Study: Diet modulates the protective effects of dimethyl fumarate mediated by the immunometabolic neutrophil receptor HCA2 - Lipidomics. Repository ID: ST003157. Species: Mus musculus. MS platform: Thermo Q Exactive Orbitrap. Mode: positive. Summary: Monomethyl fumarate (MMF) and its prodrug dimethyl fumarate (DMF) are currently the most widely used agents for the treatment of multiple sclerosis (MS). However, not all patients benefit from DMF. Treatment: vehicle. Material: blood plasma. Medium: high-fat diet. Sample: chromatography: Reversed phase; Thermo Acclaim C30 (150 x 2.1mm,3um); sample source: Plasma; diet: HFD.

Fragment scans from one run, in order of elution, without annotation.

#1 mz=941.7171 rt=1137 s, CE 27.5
(941.717, 100)
(91.950, 74)
(317.209, 72)
(319.225, 72)
(645.490, 33)
(480.434, 22)
(301.242, 19)
(275.721, 18)
(257.835, 17)

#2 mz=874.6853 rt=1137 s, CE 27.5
(91.949, 100)
(874.685, 69)
(252.759, 35)
(74.050, 30)
(224.859, 29)
(137.023, 29)

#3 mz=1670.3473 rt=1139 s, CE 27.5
(871.682, 100)
(821.667, 55)
(1486.802, 17)
(1004.288, 14)
(541.431, 14)
(1434.573, 14)
(599.504, 14)
(983.532, 12)
(365.109, 10)
(288.569, 9)
(272.431, 9)
(260.098, 9)
(170.083, 7)
(178.167, 7)
(120.788, 7)
(151.605, 7)

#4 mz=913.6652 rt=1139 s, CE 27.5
(91.955, 100)
(91.948, 89)
(291.129, 26)
(399.004, 24)
(83.959, 24)
(261.788, 23)

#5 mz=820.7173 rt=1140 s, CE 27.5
(81.070, 100)
(91.953, 97)
(523.452, 86)
(522.451, 84)
(541.420, 83)
(519.439, 77)
(521.448, 67)
(109.102, 65)
(83.086, 60)
(520.448, 58)
(95.086, 54)
(67.055, 51)
(602.513, 49)
(723.542, 44)
(273.897, 38)
(207.011, 35)

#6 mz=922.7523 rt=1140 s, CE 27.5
(91.951, 100)
(184.074, 32)
(388.651, 29)
(837.480, 27)
(274.766, 26)
(256.797, 26)

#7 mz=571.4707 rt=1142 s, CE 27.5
(81.070, 100)
(95.086, 75)
(91.948, 66)
(91.954, 65)
(67.055, 50)
(93.070, 45)
(187.852, 35)
(163.056, 34)
(121.102, 33)
(428.812, 33)
(71.938, 30)
(173.140, 29)
(70.952, 26)

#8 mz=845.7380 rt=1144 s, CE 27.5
(91.949, 100)
(91.955, 52)
(595.473, 47)
(81.070, 44)
(186.801, 40)
(599.413, 37)
(543.209, 37)
(226.898, 34)
(324.381, 34)
(104.071, 33)
(86.069, 33)
(347.107, 31)

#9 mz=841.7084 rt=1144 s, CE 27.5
(91.955, 100)
(95.086, 89)
(91.949, 83)
(81.070, 58)
(467.509, 56)
(697.914, 55)
(135.118, 48)
(191.817, 46)
(71.086, 45)
(59.991, 42)

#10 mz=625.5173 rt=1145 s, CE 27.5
(91.954, 100)
(339.290, 50)
(81.070, 49)
(90.936, 46)
(95.086, 44)
(148.969, 43)
(122.111, 42)
(77.982, 39)
(229.223, 38)

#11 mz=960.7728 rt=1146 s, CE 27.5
(91.949, 100)
(889.088, 37)
(375.109, 37)
(956.716, 34)
(628.576, 33)
(466.219, 33)
(630.135, 33)
(66.977, 30)
(576.947, 30)

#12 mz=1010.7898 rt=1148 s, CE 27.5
(91.952, 100)
(905.558, 16)
(666.516, 13)
(927.251, 13)
(183.850, 11)
(95.071, 9)

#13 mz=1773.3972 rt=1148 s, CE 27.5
(973.731, 100)
(923.720, 60)
(974.739, 46)
(1492.638, 32)
(1300.390, 30)
(645.489, 30)
(669.498, 29)
(1509.576, 28)
(1395.042, 28)
(863.254, 25)
(518.367, 24)
(358.130, 23)
(180.015, 18)
(181.715, 17)
(218.430, 17)
(144.099, 14)
(137.526, 14)

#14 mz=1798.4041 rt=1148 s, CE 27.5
(897.699, 100)
(923.712, 85)
(924.719, 69)
(973.729, 42)
(974.736, 36)
(1681.400, 31)
(794.405, 27)
(662.925, 24)
(570.222, 24)
(277.344, 22)
(210.548, 20)
(184.435, 20)
(189.560, 19)
(139.427, 14)

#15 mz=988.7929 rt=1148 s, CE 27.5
(91.951, 100)
(339.288, 25)
(107.086, 19)
(612.715, 18)
(69.940, 17)
(95.048, 16)
(137.164, 16)

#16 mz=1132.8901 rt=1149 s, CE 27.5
(184.074, 100)
(91.953, 22)
(416.401, 9)
(506.331, 8)
(712.750, 8)
(499.063, 8)
(917.061, 7)
(393.929, 7)
(966.979, 7)
(124.911, 7)
(173.096, 7)
(202.015, 6)
(82.898, 6)
(148.194, 6)

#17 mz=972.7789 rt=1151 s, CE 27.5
(669.484, 100)
(91.951, 98)
(105.070, 64)
(133.102, 43)
(119.086, 42)
(95.086, 39)
(203.180, 38)
(81.070, 35)
(120.090, 32)
(69.070, 32)
(87.967, 30)
(173.957, 28)
(263.099, 28)

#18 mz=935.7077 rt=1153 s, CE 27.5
(935.704, 100)
(91.950, 87)
(91.956, 39)
(882.296, 26)
(337.272, 26)
(874.505, 25)
(400.480, 25)
(178.100, 23)
(294.790, 23)

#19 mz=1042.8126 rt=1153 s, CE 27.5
(91.953, 100)
(120.967, 40)
(974.721, 34)
(337.838, 27)
(79.051, 22)

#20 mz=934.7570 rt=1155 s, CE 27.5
(91.953, 100)
(930.759, 28)
(260.066, 27)
(420.859, 26)
(927.901, 26)
(207.787, 25)
(165.082, 22)
(108.870, 19)

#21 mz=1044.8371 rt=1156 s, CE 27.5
(310.312, 100)
(282.280, 72)
(308.296, 35)
(427.254, 32)
(313.035, 23)
(494.174, 23)
(136.105, 21)

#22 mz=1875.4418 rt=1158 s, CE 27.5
(973.730, 100)
(923.702, 61)
(974.728, 44)
(578.927, 37)
(386.276, 30)
(203.699, 25)

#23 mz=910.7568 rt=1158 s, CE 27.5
(91.951, 100)
(449.544, 28)
(679.772, 22)
(571.869, 22)
(218.749, 20)

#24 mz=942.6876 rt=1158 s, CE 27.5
(95.086, 100)
(91.949, 99)
(93.070, 95)
(67.055, 85)
(91.955, 83)
(81.070, 79)
(119.086, 76)
(109.102, 75)
(91.055, 71)
(874.683, 67)
(133.102, 64)
(337.275, 63)
(117.071, 58)
(131.086, 58)
(143.086, 53)
(79.055, 52)
(443.117, 52)
(107.086, 48)
(632.854, 46)
(135.117, 45)
(173.905, 44)
(74.877, 41)
(530.370, 41)
(121.101, 40)
(123.917, 40)
(181.104, 38)
(66.977, 32)

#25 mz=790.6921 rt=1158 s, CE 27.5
(91.950, 100)
(184.074, 84)
(97.101, 63)
(109.101, 63)
(95.086, 45)
(479.126, 43)
(487.395, 42)
(81.070, 40)
(235.052, 38)
(252.820, 34)
(60.031, 33)
(63.050, 29)

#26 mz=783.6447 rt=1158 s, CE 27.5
(184.074, 100)
(91.952, 49)
(783.642, 36)
(118.024, 13)
(357.213, 13)
(648.056, 13)
(267.083, 13)
(586.946, 12)
(185.078, 11)

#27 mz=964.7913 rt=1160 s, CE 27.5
(91.950, 100)
(601.518, 73)
(95.086, 54)
(91.955, 50)
(81.070, 48)
(67.055, 30)
(337.273, 29)
(130.141, 26)
(83.086, 26)
(117.912, 25)

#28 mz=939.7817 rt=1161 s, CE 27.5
(91.954, 100)
(576.507, 58)
(95.086, 52)
(575.504, 38)
(621.431, 28)
(451.880, 27)
(644.350, 27)
(221.198, 26)
(109.102, 25)

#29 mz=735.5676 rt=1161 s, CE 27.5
(367.226, 100)
(735.566, 32)
(668.641, 32)
(305.796, 30)
(537.974, 28)
(303.240, 26)
(92.110, 26)
(91.953, 25)

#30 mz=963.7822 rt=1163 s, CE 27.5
(91.955, 100)
(91.948, 82)
(494.297, 47)
(652.546, 45)
(80.076, 29)

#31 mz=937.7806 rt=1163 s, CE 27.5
(91.951, 100)
(642.896, 26)
(735.067, 26)
(918.832, 25)
(669.040, 24)
(544.086, 24)
(72.915, 22)
(434.403, 22)

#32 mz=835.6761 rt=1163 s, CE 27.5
(91.949, 100)
(835.672, 46)
(331.712, 42)
(439.292, 38)
(573.792, 37)
(388.701, 37)
(184.074, 37)
(182.954, 36)
(87.982, 33)
(59.052, 28)

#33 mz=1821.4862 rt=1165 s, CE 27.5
(337.274, 100)
(623.509, 60)
(597.493, 57)
(599.508, 55)
(203.179, 34)
(133.101, 33)
(624.510, 30)
(600.510, 29)
(147.117, 26)
(338.278, 23)
(135.117, 23)
(263.238, 22)
(1000.114, 19)
(287.237, 19)
(269.227, 19)
(1507.090, 18)
(1499.508, 16)
(1006.065, 15)
(201.164, 14)
(163.148, 14)
(243.212, 13)
(189.164, 12)
(185.133, 12)
(287.853, 12)
(435.123, 12)
(171.117, 12)
(333.369, 12)
(131.086, 12)
(145.101, 12)
(325.381, 11)
(189.126, 10)
(177.166, 10)
(159.116, 9)
(213.947, 9)
(153.928, 9)
(210.218, 9)

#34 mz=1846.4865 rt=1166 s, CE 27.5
(1799.705, 100)
(1221.874, 93)
(1074.012, 80)
(699.840, 67)
(564.544, 62)
(462.490, 61)
(190.275, 56)

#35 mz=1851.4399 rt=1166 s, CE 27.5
(949.729, 100)
(923.707, 92)
(924.725, 54)
(645.489, 41)
(950.737, 40)
(1056.895, 22)
(1466.681, 19)
(476.308, 18)
(743.990, 17)
(541.996, 15)
(383.602, 14)
(218.140, 12)

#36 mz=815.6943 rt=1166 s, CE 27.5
(184.074, 100)
(91.948, 10)
(91.954, 10)
(543.867, 6)
(347.989, 6)
(490.301, 6)
(424.776, 6)
(59.923, 5)
(64.009, 4)

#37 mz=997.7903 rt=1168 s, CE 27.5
(91.054, 100)
(184.074, 97)
(79.054, 72)
(105.070, 72)
(81.070, 63)
(91.953, 62)
(93.070, 55)
(133.102, 51)
(119.086, 41)
(95.086, 38)
(122.105, 35)
(455.833, 34)
(117.070, 31)
(314.107, 31)
(92.058, 29)
(190.178, 29)
(387.364, 29)
(109.008, 28)
(108.021, 27)
(120.132, 27)
(107.086, 26)

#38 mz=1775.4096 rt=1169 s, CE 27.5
(899.711, 100)
(950.729, 31)
(848.690, 16)
(949.722, 16)
(645.488, 14)
(646.488, 11)
(597.490, 9)
(847.697, 8)
(619.473, 8)
(779.523, 8)
(337.278, 8)
(549.161, 7)
(277.394, 6)
(669.483, 6)
(520.995, 6)
(228.844, 6)
(346.438, 6)
(229.315, 5)
(142.906, 4)

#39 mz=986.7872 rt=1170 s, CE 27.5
(91.951, 100)
(469.540, 52)
(629.712, 48)
(194.106, 44)
(75.979, 42)
(284.160, 41)
(182.040, 40)

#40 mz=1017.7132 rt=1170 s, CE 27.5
(949.729, 100)
(645.487, 36)
(91.950, 26)
(669.487, 11)
(91.956, 9)
(949.546, 7)
(409.985, 6)
(432.407, 6)
(192.825, 5)
